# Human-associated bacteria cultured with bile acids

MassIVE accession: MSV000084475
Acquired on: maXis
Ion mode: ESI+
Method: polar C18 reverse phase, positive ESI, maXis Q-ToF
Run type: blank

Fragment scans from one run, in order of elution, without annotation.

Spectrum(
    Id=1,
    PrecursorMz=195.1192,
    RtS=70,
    masses=[77.0390, 85.9415, 92.0644, 107.0476, 108.9127, 108.9866, 109.9581, 118.9226, 130.9622, 135.0445, 136.0429, 136.9325, 141.9669, 168.9273, 169.9504, 188.9232, 195.1153],
    heights=[12, 9, 10, 62, 7, 5, 9, 10, 12, 100, 11, 7, 9, 7, 9, 10, 8]
)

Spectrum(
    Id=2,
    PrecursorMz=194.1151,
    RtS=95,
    masses=[82.9813, 87.0414, 107.0468, 107.0687, 108.0521, 129.9444, 131.9487, 135.0436, 136.0746, 136.9365, 145.0877, 162.8995, 169.9721, 179.0439, 186.9363, 194.1146],
    heights=[7, 8, 19, 10, 8, 6, 5, 100, 13, 11, 12, 8, 6, 8, 15, 9]
)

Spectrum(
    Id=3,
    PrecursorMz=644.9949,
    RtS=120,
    masses=[313.8313, 351.2517, 359.2456, 372.9744, 376.2740, 405.7447, 411.0535, 421.4111, 422.9002, 432.0266, 446.9406, 490.0555, 497.6802, 528.7035, 529.0121, 542.6236, 548.7429, 562.3196],
    heights=[37, 67, 52, 52, 80, 55, 100, 66, 77, 39, 47, 73, 34, 69, 48, 50, 42, 56]
)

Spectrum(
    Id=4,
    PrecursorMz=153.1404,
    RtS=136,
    masses=[82.0662, 85.9450, 92.8987, 98.0843, 105.0000, 110.0791, 111.0438, 114.0922, 118.9241, 125.1052, 130.0202, 135.9900, 142.9674, 153.1391],
    heights=[8, 8, 7, 8, 12, 7, 5, 6, 11, 9, 11, 7, 10, 100]
)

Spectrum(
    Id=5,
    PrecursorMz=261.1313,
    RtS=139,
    masses=[98.9219, 120.0798, 123.0767, 136.0096, 138.9304, 144.0418, 154.9315, 174.8775, 178.8986, 185.0118, 196.9501, 198.9384, 205.9437, 213.9357, 220.9082, 221.9768, 222.8773, 239.8895, 244.0045, 254.8864, 258.9129, 261.1301],
    heights=[10, 5, 12, 11, 11, 8, 7, 8, 7, 5, 7, 8, 6, 9, 5, 5, 7, 9, 9, 9, 7, 100]
)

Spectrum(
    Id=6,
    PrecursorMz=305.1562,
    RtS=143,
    masses=[84.9600, 120.9854, 130.0045, 131.0053, 149.1063, 175.9724, 176.0009, 203.0587, 213.0553, 216.9183, 220.8963, 224.8119, 234.0863, 240.9673, 245.8901, 256.9784, 263.0168, 263.9062, 267.9317, 273.0341, 294.8285, 305.1589],
    heights=[13, 7, 11, 7, 8, 9, 7, 6, 7, 6, 8, 9, 8, 8, 6, 6, 6, 7, 6, 9, 9, 100]
)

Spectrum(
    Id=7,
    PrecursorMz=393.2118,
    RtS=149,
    masses=[100.9661, 103.0541, 114.9188, 152.9578, 175.0339, 236.0472, 240.9581, 242.1427, 247.1031, 254.8408, 262.0772, 262.8423, 270.9946, 280.2944, 296.9566, 302.8382, 310.9176, 311.0051, 317.9934, 342.9077, 376.9896, 393.2114],
    heights=[11, 9, 14, 11, 8, 8, 9, 19, 12, 10, 14, 9, 13, 8, 11, 10, 9, 14, 14, 9, 8, 100]
)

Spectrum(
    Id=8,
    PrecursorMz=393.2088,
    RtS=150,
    masses=[84.9606, 95.0139, 140.0695, 149.0203, 150.0281, 187.0263, 198.0861, 210.9337, 222.0405, 227.0173, 248.8472, 272.1582, 283.0502, 288.8993, 294.1770, 303.1861, 309.1299, 321.9902, 335.0036, 338.8206, 348.1031, 393.2082],
    heights=[8, 8, 10, 12, 14, 8, 8, 7, 8, 8, 9, 11, 9, 9, 9, 9, 10, 11, 8, 9, 9, 100]
)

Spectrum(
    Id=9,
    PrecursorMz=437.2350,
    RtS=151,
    masses=[179.0667, 187.0363, 207.0597, 215.0572, 235.1075, 240.9067, 240.9508, 261.0658, 266.7951, 270.0556, 302.7727, 303.8775, 306.8103, 310.1502, 328.2724, 336.8332, 351.8762, 357.9187, 358.8020, 369.7964, 391.1675, 437.2353],
    heights=[8, 11, 9, 9, 8, 10, 6, 9, 10, 8, 8, 13, 10, 6, 13, 7, 6, 15, 14, 12, 14, 100]
)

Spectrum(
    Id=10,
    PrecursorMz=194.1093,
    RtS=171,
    masses=[76.9277, 80.0600, 90.9459, 95.9798, 105.0703, 107.0488, 109.0629, 119.9608, 135.0445, 136.0482, 141.0391, 143.9750, 146.0789, 147.0949, 148.0075, 148.0905, 150.0066, 150.9200, 154.9343, 166.0589, 170.9068, 184.0069],
    heights=[7, 7, 7, 8, 13, 75, 12, 12, 100, 18, 10, 11, 7, 11, 7, 8, 8, 9, 7, 13, 9, 9]
)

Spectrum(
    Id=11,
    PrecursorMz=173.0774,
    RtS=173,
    masses=[78.9936, 84.9586, 88.9513, 89.9430, 90.9023, 92.8778, 92.8974, 92.9835, 113.9630, 115.0075, 117.9348, 118.9456, 122.0200, 126.9678, 131.9299, 136.9523],
    heights=[6, 11, 7, 12, 100, 5, 14, 8, 9, 8, 13, 10, 5, 11, 18, 14]
)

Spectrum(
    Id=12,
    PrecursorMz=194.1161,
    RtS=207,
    masses=[84.9586, 90.9486, 101.9494, 107.0498, 113.9407, 115.0074, 118.0662, 134.8823, 135.0441, 135.1160, 136.0474, 137.0803, 138.0983, 147.0069, 148.0704, 151.9326, 161.8949, 162.0815, 165.0563, 168.0342, 170.9152, 174.1358],
    heights=[13, 5, 4, 39, 4, 7, 5, 5, 100, 5, 8, 6, 4, 5, 5, 4, 5, 5, 6, 8, 5, 5]
)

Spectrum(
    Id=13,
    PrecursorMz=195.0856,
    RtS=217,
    masses=[81.0674, 91.0528, 92.8988, 96.9375, 107.0481, 112.9671, 113.9640, 114.9583, 134.9716, 135.0435, 136.0480, 138.0149, 148.9429, 151.0098, 153.0402, 165.0871, 167.9165, 169.1353, 169.9568, 173.1042, 175.0870, 179.0278],
    heights=[5, 14, 6, 5, 19, 6, 9, 8, 7, 100, 6, 8, 5, 5, 10, 6, 5, 6, 6, 6, 8, 6]
)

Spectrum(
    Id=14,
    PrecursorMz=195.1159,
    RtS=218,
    masses=[82.0662, 82.9795, 84.9288, 92.8971, 93.9516, 105.0310, 107.0488, 115.9550, 121.9642, 134.9229, 135.0434, 136.0458, 138.9601, 141.1416, 143.9577, 149.9059, 169.9553, 171.0411, 178.9076, 191.9087],
    heights=[7, 5, 6, 5, 6, 6, 62, 5, 7, 6, 100, 17, 6, 9, 7, 7, 8, 6, 6, 7]
)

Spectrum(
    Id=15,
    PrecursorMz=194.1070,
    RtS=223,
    masses=[85.0147, 94.0357, 95.0483, 102.0534, 107.0477, 113.9358, 135.0431, 136.0481, 148.0740, 151.0402, 152.9031, 154.0758, 155.0717, 155.9745, 168.9212, 169.1269, 170.9142, 177.1001],
    heights=[10, 10, 4, 7, 100, 8, 93, 17, 8, 8, 5, 6, 6, 7, 8, 5, 5, 7]
)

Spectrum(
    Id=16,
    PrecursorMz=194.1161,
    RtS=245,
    masses=[78.0433, 86.9897, 98.9722, 107.0489, 107.0852, 107.9318, 110.9388, 123.9595, 128.9428, 128.9840, 135.0454, 136.0469, 136.9299, 140.9541, 154.0797, 165.9334, 186.9383, 194.1172],
    heights=[6, 6, 4, 60, 4, 6, 5, 7, 4, 5, 100, 10, 5, 10, 5, 6, 6, 14]
)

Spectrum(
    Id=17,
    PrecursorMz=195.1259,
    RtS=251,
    masses=[81.9388, 81.9871, 83.0593, 91.0566, 92.9021, 103.0143, 107.0480, 114.9175, 116.0508, 116.9702, 120.0801, 132.9541, 134.0078, 134.9611, 135.0445, 136.0499, 138.9594, 149.1100, 170.9369, 172.9527, 173.0145, 188.9217],
    heights=[5, 11, 7, 9, 10, 8, 70, 8, 5, 9, 5, 11, 7, 10, 100, 8, 7, 12, 7, 10, 5, 5]
)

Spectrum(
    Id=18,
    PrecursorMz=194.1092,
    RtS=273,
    masses=[107.0495, 108.0528, 108.9140, 135.0431, 136.0508, 140.9521, 145.9961, 158.9264, 180.9242],
    heights=[23, 9, 5, 100, 5, 4, 5, 6, 4]
)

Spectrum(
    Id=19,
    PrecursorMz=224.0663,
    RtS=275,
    masses=[91.0564, 105.9014, 114.9523, 128.9477, 134.0152, 140.9524, 145.0479, 152.9008, 158.9724, 164.9886, 165.0852, 168.8650, 189.0253, 191.0154, 196.9811, 199.8611, 207.0070, 207.0330, 209.0132, 210.0183, 211.0061, 214.8707],
    heights=[11, 12, 19, 12, 11, 11, 12, 12, 23, 12, 11, 11, 10, 15, 11, 12, 15, 100, 52, 12, 28, 10]
)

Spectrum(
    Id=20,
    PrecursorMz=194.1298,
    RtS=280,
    masses=[76.9700, 77.0365, 84.9592, 85.9644, 98.9726, 105.9814, 107.0494, 115.0096, 127.0522, 134.9259, 135.0444, 136.0459, 137.0915, 149.0450, 150.9269, 161.0148, 166.9928, 178.9196, 181.9319, 183.0906, 188.9758],
    heights=[6, 6, 8, 10, 8, 6, 53, 6, 6, 7, 100, 18, 6, 6, 5, 10, 5, 7, 7, 6, 7]
)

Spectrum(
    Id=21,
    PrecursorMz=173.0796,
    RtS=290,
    masses=[84.9619, 90.9031, 92.9008, 96.9324, 97.0049, 97.9915, 99.0032, 108.9153, 117.9368, 122.0188, 126.9650, 126.9974, 131.9281, 131.9714, 134.9655, 136.9478, 140.9618, 146.0613, 150.0139],
    heights=[8, 100, 13, 11, 11, 8, 11, 9, 7, 9, 8, 12, 28, 4, 11, 8, 12, 7, 8]
)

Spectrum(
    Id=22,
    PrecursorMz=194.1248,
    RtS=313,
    masses=[77.0365, 84.9367, 84.9595, 99.9882, 107.0495, 107.9262, 107.9975, 108.0494, 111.9131, 119.9486, 121.0494, 126.9436, 132.9765, 135.0448, 136.0438, 138.9625, 140.0166, 151.0641, 151.9753, 164.9614, 166.0943, 177.0741],
    heights=[7, 6, 5, 6, 84, 5, 9, 5, 7, 6, 8, 7, 5, 100, 5, 5, 5, 10, 7, 7, 5, 6]
)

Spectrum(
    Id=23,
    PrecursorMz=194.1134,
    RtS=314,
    masses=[79.0524, 90.9039, 107.0496, 108.0511, 109.9629, 113.9406, 116.9529, 118.9198, 133.0696, 135.0438, 136.0481, 136.9458, 137.0731, 146.9298, 149.9610, 150.9385, 153.0619, 166.0884, 170.9240, 179.0970, 188.9272],
    heights=[22, 9, 37, 13, 15, 11, 7, 10, 5, 100, 22, 10, 10, 6, 6, 6, 8, 8, 8, 7, 9]
)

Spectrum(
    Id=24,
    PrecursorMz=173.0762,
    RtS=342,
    masses=[79.0529, 83.9293, 86.0968, 90.9041, 92.9004, 113.0434, 131.9307, 132.0062, 133.9271, 135.0903, 143.0591, 145.0267, 149.9477, 152.9518, 163.0665, 169.9469, 170.9658],
    heights=[9, 9, 8, 100, 9, 10, 8, 5, 6, 6, 9, 15, 7, 8, 10, 8, 9]
)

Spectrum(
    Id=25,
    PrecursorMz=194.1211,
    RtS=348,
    masses=[84.9603, 99.9851, 105.0680, 106.0722, 107.0487, 107.9294, 107.9618, 120.0795, 124.0452, 128.9064, 131.0850, 135.0444, 136.0638, 142.9739, 147.0530, 150.9324, 151.9667, 153.0039, 154.0759, 168.9271, 185.9284, 194.1204],
    heights=[14, 6, 9, 7, 53, 6, 8, 6, 7, 8, 8, 100, 8, 9, 8, 5, 5, 9, 5, 5, 5, 11]
)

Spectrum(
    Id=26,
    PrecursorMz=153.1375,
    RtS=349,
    masses=[92.9010, 101.9373, 111.0941, 111.9270, 123.0950, 125.1090, 129.9946, 136.0702, 153.1382],
    heights=[5, 5, 16, 7, 7, 7, 8, 8, 100]
)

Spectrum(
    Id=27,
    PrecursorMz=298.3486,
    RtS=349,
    masses=[97.9913, 104.9068, 108.9969, 121.1028, 149.9424, 152.9843, 174.9709, 176.9868, 179.9339, 183.0198, 185.9311, 186.2211, 187.0294, 187.2240, 193.0578, 193.9434, 203.8968, 216.8524, 226.9500, 246.8367, 266.1401, 298.3492],
    heights=[10, 10, 14, 10, 9, 12, 11, 10, 10, 12, 13, 31, 15, 18, 9, 11, 9, 11, 10, 16, 10, 100]
)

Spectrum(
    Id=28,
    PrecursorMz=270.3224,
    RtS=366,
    masses=[97.1005, 100.9352, 130.9745, 138.9328, 138.9815, 140.0696, 163.1448, 184.2020, 186.2209, 186.8685, 204.9518, 206.9247, 210.0430, 210.1786, 229.1144, 254.2471, 263.1003, 268.0999],
    heights=[19, 12, 26, 15, 16, 26, 17, 19, 100, 18, 18, 12, 11, 20, 21, 24, 16, 15]
)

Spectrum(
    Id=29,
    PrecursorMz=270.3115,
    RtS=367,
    masses=[84.9604, 97.0682, 100.1111, 136.9559, 160.9087, 160.9295, 168.9971, 184.2054, 184.9854, 186.2201, 186.8508, 188.9256, 192.9140, 203.0454, 210.9420, 220.9086, 224.9077, 227.0568, 231.0654, 241.1282, 255.1051],
    heights=[40, 24, 24, 29, 22, 20, 18, 31, 21, 100, 14, 23, 15, 22, 23, 18, 18, 14, 27, 27, 22]
)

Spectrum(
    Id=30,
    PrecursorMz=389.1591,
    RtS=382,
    masses=[91.0531, 156.1766, 193.0430, 211.0242, 212.0239, 229.0332, 231.0305, 239.0550, 245.0253, 247.0461, 248.0497, 271.0171, 287.0581, 288.0535, 289.0369, 305.0667, 305.2251, 323.0811, 324.0834, 325.0554, 330.9991, 341.1860],
    heights=[28, 8, 7, 36, 11, 27, 8, 7, 7, 100, 12, 7, 69, 13, 13, 43, 8, 51, 19, 10, 8, 9]
)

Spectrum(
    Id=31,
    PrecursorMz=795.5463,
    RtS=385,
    masses=[133.9608, 156.9877, 184.0683, 263.1224, 295.1493, 381.1971, 385.9554, 417.1692, 425.1752, 470.3091, 481.2628, 505.0474, 531.1380, 538.5116, 583.0062, 594.9410, 615.5987, 717.9869, 734.8257, 742.4106, 763.2593, 795.5418],
    heights=[8, 7, 14, 6, 8, 6, 9, 11, 11, 7, 7, 7, 7, 7, 8, 10, 12, 6, 6, 6, 8, 100]
)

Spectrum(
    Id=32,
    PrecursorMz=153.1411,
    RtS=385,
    masses=[96.0789, 111.0638, 123.0452, 125.1092, 130.9648, 144.0488, 151.0865, 153.1391],
    heights=[6, 7, 9, 13, 9, 6, 5, 100]
)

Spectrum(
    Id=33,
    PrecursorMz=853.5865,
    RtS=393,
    masses=[82.9463, 126.0574, 152.0492, 184.0547, 184.0743, 184.8911, 244.1032, 264.9247, 271.8453, 301.1486, 305.9880, 311.1254, 315.1623, 393.1756, 562.9899, 655.0278, 671.1799, 687.1382, 794.5735, 794.6234, 795.0655, 853.5871],
    heights=[10, 7, 11, 10, 10, 7, 10, 7, 10, 9, 9, 7, 7, 7, 12, 7, 10, 8, 13, 17, 8, 100]
)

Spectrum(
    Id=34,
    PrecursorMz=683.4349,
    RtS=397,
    masses=[84.0449, 125.0604, 180.1729, 195.0963, 216.9293, 227.0450, 310.9640, 355.0642, 359.1909, 372.1694, 373.1068, 389.2384, 414.8707, 416.2163, 424.0815, 434.8657, 445.1749, 451.0572, 478.8881, 550.4850, 593.2412, 683.4382],
    heights=[9, 9, 12, 10, 11, 10, 10, 9, 8, 8, 7, 12, 10, 7, 8, 8, 14, 9, 9, 8, 9, 100]
)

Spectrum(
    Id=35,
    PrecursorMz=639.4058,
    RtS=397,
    masses=[104.1084, 140.9606, 147.0725, 184.8908, 228.9195, 239.1183, 242.0214, 242.8507, 259.1276, 283.0682, 288.8751, 342.7804, 348.8636, 355.0392, 393.0787, 435.2474, 457.2435, 507.1289, 547.4868, 553.3030, 584.7599, 639.4081],
    heights=[5, 5, 7, 9, 6, 5, 5, 5, 7, 5, 5, 5, 8, 5, 12, 6, 7, 6, 6, 8, 5, 100]
)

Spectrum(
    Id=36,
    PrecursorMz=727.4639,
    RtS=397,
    masses=[125.0008, 184.0727, 204.9876, 226.9564, 253.2745, 264.2704, 266.1702, 311.3013, 313.1804, 393.2025, 637.1222, 686.4286, 694.8094, 727.4620],
    heights=[5, 100, 7, 6, 6, 4, 5, 6, 4, 5, 6, 4, 6, 29]
)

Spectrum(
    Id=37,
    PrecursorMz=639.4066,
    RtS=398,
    masses=[80.9456, 89.9438, 140.0710, 161.0201, 162.9095, 163.0745, 168.8934, 171.0593, 283.2655, 334.2130, 337.1274, 368.7970, 369.7301, 394.9297, 395.2065, 424.2020, 470.0563, 554.2967, 562.0131, 607.0372, 617.4402, 637.1049],
    heights=[77, 54, 55, 57, 62, 43, 48, 56, 39, 46, 54, 45, 36, 44, 40, 62, 54, 47, 43, 37, 53, 100]
)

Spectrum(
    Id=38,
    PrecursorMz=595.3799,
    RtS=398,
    masses=[156.9995, 160.0201, 170.0694, 182.0896, 199.0997, 206.1021, 210.9965, 213.0478, 217.0744, 224.9842, 284.2914, 312.3241, 315.1855, 337.2041, 352.8835, 355.0329, 422.7676, 501.1184, 509.2767, 560.3362, 592.1469, 595.3817],
    heights=[5, 6, 4, 6, 7, 5, 4, 4, 5, 5, 3, 4, 3, 4, 4, 6, 5, 5, 5, 5, 3, 100]
)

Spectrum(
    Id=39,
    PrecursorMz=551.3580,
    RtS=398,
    masses=[115.9628, 127.0758, 159.9678, 165.0186, 171.0633, 191.0021, 196.1062, 200.9541, 210.1855, 279.1197, 305.8623, 319.8607, 409.7245, 413.2659, 435.9690, 465.2628, 493.2661, 506.1881, 507.3048, 509.1071, 526.6862, 551.3578],
    heights=[9, 12, 8, 8, 9, 7, 10, 8, 9, 9, 8, 8, 11, 8, 11, 12, 7, 13, 8, 12, 10, 100]
)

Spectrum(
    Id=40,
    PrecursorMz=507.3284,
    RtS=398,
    masses=[91.0521, 121.0263, 136.0515, 155.0373, 155.0662, 162.9102, 184.8888, 229.0879, 254.2586, 259.1131, 313.1006, 335.2164, 352.8668, 367.1530, 400.8126, 404.9872, 417.1521, 426.8284, 443.0466, 448.3489, 473.2994, 507.3275],
    heights=[9, 12, 10, 7, 7, 7, 9, 8, 13, 7, 9, 8, 6, 8, 7, 6, 7, 7, 8, 9, 7, 100]
)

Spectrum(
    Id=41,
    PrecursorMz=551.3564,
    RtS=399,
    masses=[125.0944, 133.0849, 160.9818, 163.0295, 194.9774, 210.1848, 227.2098, 227.9829, 281.1174, 286.8103, 289.0878, 291.0502, 346.2429, 361.9514, 413.2772, 426.3373, 463.2751, 466.2513, 491.2919, 548.3790, 548.6035, 551.3539],
    heights=[4, 4, 6, 4, 5, 8, 5, 4, 4, 4, 5, 5, 4, 4, 4, 4, 5, 5, 4, 7, 5, 100]
)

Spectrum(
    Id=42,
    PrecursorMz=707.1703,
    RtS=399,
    masses=[85.1007, 139.0582, 184.0734, 184.8880, 185.0819, 208.0574, 229.0320, 279.1659, 286.0088, 309.2797, 331.0450, 356.0754, 365.8142, 367.2440, 370.1305, 378.8236, 402.1708, 429.1707, 663.0295, 666.8990, 704.4654, 707.1706],
    heights=[8, 9, 43, 19, 14, 14, 12, 9, 13, 11, 11, 16, 9, 9, 10, 8, 12, 13, 8, 11, 9, 100]
)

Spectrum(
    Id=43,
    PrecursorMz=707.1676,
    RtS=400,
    masses=[184.0721, 195.0069, 200.9503, 223.0658, 267.2558, 277.1040, 290.0088, 298.1158, 300.0552, 321.1467, 345.2449, 355.0989, 356.0378, 364.7754, 364.8591, 375.7759, 491.0000, 505.4471, 551.9476, 589.1690, 634.3878, 707.1649],
    heights=[11, 6, 7, 5, 4, 5, 4, 4, 5, 4, 4, 4, 6, 4, 4, 4, 5, 6, 4, 4, 4, 100]
)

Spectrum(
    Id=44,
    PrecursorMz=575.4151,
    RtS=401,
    masses=[80.9510, 169.0688, 181.0527, 184.8914, 210.1883, 233.0134, 234.1582, 304.8445, 309.1682, 317.2062, 363.0325, 378.2533, 392.6844, 402.0260, 405.2772, 473.1333, 504.0252, 518.4197, 529.3349, 550.9648, 572.0070, 575.4147],
    heights=[4, 4, 3, 6, 3, 3, 3, 3, 3, 4, 3, 3, 4, 3, 3, 3, 3, 4, 3, 3, 3, 100]
)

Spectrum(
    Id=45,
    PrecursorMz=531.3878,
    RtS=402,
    masses=[121.1001, 128.9558, 147.1203, 169.1110, 184.8898, 185.8882, 207.0292, 226.9500, 231.1015, 235.9658, 247.0840, 262.9432, 324.8716, 326.8903, 330.9776, 343.1348, 350.8277, 375.1867, 451.2970, 452.2738, 529.3870, 531.3871],
    heights=[2, 3, 1, 2, 2, 2, 2, 4, 2, 1, 1, 1, 1, 2, 1, 1, 1, 2, 2, 2, 5, 100]
)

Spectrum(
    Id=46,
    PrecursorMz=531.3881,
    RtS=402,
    masses=[133.0965, 135.0016, 149.0468, 171.0626, 204.9820, 216.9980, 222.0644, 283.2584, 302.9985, 329.0879, 331.8262, 333.2158, 363.2966, 371.8138, 429.2970, 485.1819, 529.3681, 531.3866],
    heights=[1, 1, 1, 1, 1, 1, 1, 1, 1, 1, 1, 1, 1, 1, 1, 1, 2, 100]
)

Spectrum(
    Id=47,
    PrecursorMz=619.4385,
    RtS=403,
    masses=[200.9548, 247.9300, 269.9437, 291.9433, 309.9535, 331.9571, 353.9612, 391.9769, 393.9717, 395.9699, 411.9797, 413.9729, 415.9580, 455.9884, 475.9890, 477.9903, 540.0063, 541.0163, 557.9356, 558.0191, 602.0199, 619.4425],
    heights=[5, 7, 7, 8, 5, 10, 6, 13, 25, 5, 7, 15, 5, 23, 19, 24, 100, 15, 5, 32, 8, 79]
)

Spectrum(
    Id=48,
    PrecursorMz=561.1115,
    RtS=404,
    masses=[90.9730, 99.0789, 131.0078, 132.9887, 137.1345, 190.9028, 225.1422, 243.0841, 247.2052, 297.2431, 315.1557, 328.7754, 337.0744, 342.7803, 382.9517, 425.2759, 431.2787, 472.0157, 477.1954, 558.5067, 559.3073, 561.1098],
    heights=[14, 14, 16, 14, 14, 14, 14, 27, 15, 14, 22, 14, 15, 18, 14, 18, 14, 17, 18, 14, 14, 100]
)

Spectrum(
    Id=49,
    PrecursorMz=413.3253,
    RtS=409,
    masses=[82.9428, 95.0852, 116.9721, 117.9579, 119.0811, 163.0712, 185.8947, 211.1470, 217.0480, 217.1588, 229.0457, 252.1387, 256.9234, 282.2811, 293.0117, 297.2418, 301.1364, 345.0642, 351.1408, 368.3532, 398.3075, 413.3265],
    heights=[5, 5, 5, 6, 7, 6, 8, 6, 7, 7, 7, 9, 4, 7, 3, 6, 4, 4, 5, 6, 6, 100]
)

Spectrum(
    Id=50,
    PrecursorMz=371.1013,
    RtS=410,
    masses=[91.0562, 128.9673, 149.0468, 151.0271, 161.1310, 193.1398, 250.9680, 267.0008, 267.9950, 270.9750, 281.0508, 285.0083, 286.0057, 299.0578, 299.0856, 301.0619, 304.0207, 355.0772, 357.0808, 368.4258, 369.2663, 369.2969],
    heights=[18, 15, 22, 20, 12, 13, 11, 71, 21, 13, 15, 100, 20, 28, 22, 20, 13, 14, 11, 11, 16, 64]
)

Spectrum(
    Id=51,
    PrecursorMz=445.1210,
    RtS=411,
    masses=[80.9456, 121.1082, 128.9518, 149.0409, 155.1088, 167.0549, 170.0106, 175.9993, 222.8815, 225.0337, 234.9529, 243.8475, 251.0604, 261.1431, 275.8355, 282.8391, 299.0589, 307.7983, 311.7950, 341.0219, 359.0288, 443.3341],
    heights=[4, 7, 5, 10, 6, 5, 4, 4, 4, 6, 4, 4, 6, 6, 6, 4, 8, 5, 5, 5, 10, 100]
)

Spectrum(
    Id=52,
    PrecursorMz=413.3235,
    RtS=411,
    masses=[119.0840, 135.1146, 140.0712, 173.0182, 182.1635, 195.0801, 228.0213, 277.0564, 279.1613, 280.1309, 302.1646, 303.7919, 327.8390, 330.1780, 343.2296, 381.2418, 413.3255],
    heights=[4, 7, 9, 8, 7, 11, 6, 7, 8, 6, 7, 6, 6, 6, 7, 8, 100]
)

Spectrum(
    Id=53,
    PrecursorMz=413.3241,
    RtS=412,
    masses=[80.9497, 129.0993, 149.1311, 184.0741, 185.0128, 202.9072, 208.0262, 222.0935, 224.0965, 235.0957, 248.1984, 272.0953, 286.8058, 287.1239, 301.1415, 319.1045, 323.1512, 357.1396, 372.1703, 396.2427, 411.3131, 413.3206],
    heights=[17, 17, 10, 23, 18, 12, 11, 13, 13, 15, 10, 13, 16, 13, 10, 10, 13, 12, 10, 11, 11, 100]
)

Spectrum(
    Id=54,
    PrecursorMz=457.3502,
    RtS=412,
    masses=[135.1196, 184.0770, 184.8899, 209.8808, 210.1941, 226.1788, 240.2334, 252.8763, 257.9406, 319.1373, 343.2299, 346.2149, 401.3297, 455.2642, 455.3288, 457.3503],
    heights=[8, 10, 17, 13, 12, 12, 9, 10, 8, 8, 7, 6, 6, 5, 10, 100]
)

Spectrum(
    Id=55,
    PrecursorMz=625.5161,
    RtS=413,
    masses=[393.9740, 477.9835, 540.0070, 541.0137, 558.0152, 622.0284, 623.0318],
    heights=[5, 9, 11, 4, 8, 100, 22]
)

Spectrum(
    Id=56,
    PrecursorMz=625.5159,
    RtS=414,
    masses=[477.9833, 540.0048, 541.0053, 558.0164, 622.0274, 623.0354],
    heights=[4, 12, 5, 4, 100, 17]
)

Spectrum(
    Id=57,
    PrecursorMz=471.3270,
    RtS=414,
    masses=[109.0987, 123.1170, 128.9533, 130.9440, 132.9893, 140.1049, 184.8902, 184.9812, 194.1558, 200.9541, 202.0004, 209.1155, 219.0693, 240.2306, 258.2472, 287.9514, 348.1786, 415.8099, 435.8135, 455.2728, 469.3555, 471.3311],
    heights=[10, 11, 14, 7, 18, 17, 26, 9, 8, 23, 12, 8, 8, 8, 11, 8, 12, 7, 8, 10, 7, 100]
)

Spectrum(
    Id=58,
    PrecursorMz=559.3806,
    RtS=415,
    masses=[134.0576, 158.9632, 173.0103, 175.1398, 184.8877, 209.1161, 211.1511, 216.9251, 225.9007, 229.0770, 256.2682, 266.1708, 270.9576, 283.2550, 284.8018, 285.0723, 311.2888, 312.2996, 339.2596, 445.7816, 497.3467, 559.3798],
    heights=[7, 8, 9, 10, 7, 10, 9, 8, 8, 7, 9, 13, 7, 8, 7, 10, 18, 9, 11, 7, 8, 100]
)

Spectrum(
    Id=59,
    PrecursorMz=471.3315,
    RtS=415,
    masses=[90.9758, 107.9630, 109.1067, 128.9522, 131.0502, 194.9831, 200.9502, 212.0216, 240.2344, 242.2418, 268.8463, 284.8083, 289.2834, 308.9845, 353.2629, 411.2103, 416.2422, 427.2904, 468.4496, 469.2546, 469.3520, 471.3308],
    heights=[10, 12, 13, 12, 12, 9, 14, 12, 9, 8, 12, 9, 8, 8, 9, 9, 8, 11, 13, 9, 9, 100]
)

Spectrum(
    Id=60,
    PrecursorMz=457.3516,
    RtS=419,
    masses=[161.0196, 162.9020, 170.0560, 171.1019, 177.0920, 184.9729, 198.2188, 225.0970, 230.8464, 247.1207, 258.8215, 288.1444, 317.9150, 324.2893, 349.2007, 393.2349, 395.3648, 398.1589, 417.1953, 455.2639, 455.3154, 457.3562],
    heights=[8, 6, 9, 6, 6, 6, 10, 7, 8, 8, 9, 8, 7, 6, 6, 6, 6, 7, 10, 6, 11, 100]
)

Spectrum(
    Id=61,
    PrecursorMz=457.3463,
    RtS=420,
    masses=[80.9494, 90.9778, 105.0677, 129.0546, 167.1123, 177.0359, 184.0767, 184.8882, 184.9806, 200.0125, 235.1294, 236.1925, 240.0001, 240.2231, 249.9202, 251.1254, 252.8776, 291.1128, 315.1633, 398.2897, 425.0731, 457.3495],
    heights=[12, 10, 17, 11, 11, 11, 10, 8, 8, 7, 7, 12, 11, 15, 13, 8, 15, 9, 14, 10, 7, 100]
)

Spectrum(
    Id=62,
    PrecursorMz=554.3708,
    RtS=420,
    masses=[80.9278, 91.0541, 158.9565, 197.1852, 205.0446, 216.9252, 226.9500, 240.9226, 262.8881, 265.0943, 273.1123, 283.2649, 311.2911, 312.2917, 352.8059, 356.0620, 373.0502, 493.2861, 515.2528, 551.3011, 551.6340, 554.3687],
    heights=[8, 7, 6, 7, 7, 12, 7, 6, 9, 6, 10, 28, 42, 7, 8, 8, 7, 6, 8, 8, 19, 100]
)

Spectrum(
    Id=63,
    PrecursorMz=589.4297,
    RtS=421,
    masses=[89.0629, 128.9518, 142.9372, 158.9622, 184.8935, 250.1768, 252.8733, 313.2995, 336.8135, 342.2196, 342.9932, 400.1930, 413.1037, 443.9935, 483.1809, 486.1715, 505.3114, 574.7277, 586.4419, 587.5502, 587.6583, 589.4278],
    heights=[6, 5, 6, 6, 6, 9, 6, 6, 9, 8, 6, 7, 8, 7, 6, 5, 5, 6, 5, 50, 6, 100]
)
